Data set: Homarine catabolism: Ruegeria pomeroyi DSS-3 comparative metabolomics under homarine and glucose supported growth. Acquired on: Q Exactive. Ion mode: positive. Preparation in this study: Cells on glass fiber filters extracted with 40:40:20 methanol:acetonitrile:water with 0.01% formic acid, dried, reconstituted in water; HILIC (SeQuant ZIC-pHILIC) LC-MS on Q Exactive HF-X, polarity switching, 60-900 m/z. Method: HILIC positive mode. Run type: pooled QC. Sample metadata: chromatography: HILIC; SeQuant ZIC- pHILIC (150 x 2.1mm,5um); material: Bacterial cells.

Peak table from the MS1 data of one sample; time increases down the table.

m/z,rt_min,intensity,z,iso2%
589.2245,1.25,5.4e4,-,-
513.3826,1.25,3.9e4,-,-
700.3745,1.25,3.8e4,-,-
529.3762,1.25,3.6e4,-,-
632.4583,1.25,3.1e4,-,-
451.2351,1.25,2.2e4,-,-
557.2989,1.25,8.9e4,-,-
681.3443,1.25,7.3e4,-,-
496.3467,1.26,9.6e4,1,-
643.3259,1.26,8.1e4,-,-
551.2702,1.26,8.0e4,-,-
673.4907,1.26,6.7e4,-,-
554.3881,1.26,5.4e4,-,-
410.2515,1.26,3.7e4,-,-
227.0478,1.26,2.8e4,-,-
107.0706,1.26,2.7e4,-,-
358.2376,1.26,2.6e4,-,-
612.3218,1.26,1.4e5,1,-
698.3574,1.26,1.3e5,-,-
528.3733,1.26,1.2e5,-,-
512.3792,1.26,1.2e5,-,-
542.3889,1.26,1.2e5,1,-
675.5057,1.26,1.2e5,-,-
453.2369,1.26,1.1e5,-,-
508.2381,1.26,9.2e4,-,-
615.4496,1.26,8.6e4,-,-
598.3315,1.26,7.1e4,-,-
540.3734,1.26,6.8e4,-,-
658.2898,1.26,6.8e4,-,-
512.3434,1.26,6.7e4,-,-
684.3405,1.26,5.6e4,-,-
137.1153,1.26,5.4e4,-,-
541.7918,1.26,4.4e4,-,-
645.2744,1.26,4.3e4,-,-
570.4216,1.26,4.2e4,-,-
288.2896,1.26,3.3e4,-,-
313.1761,1.26,3.2e4,-,-
123.8449,1.26,3.1e4,-,-
85.0765,1.26,3.0e4,-,-
142.1983,1.26,3.0e4,-,-
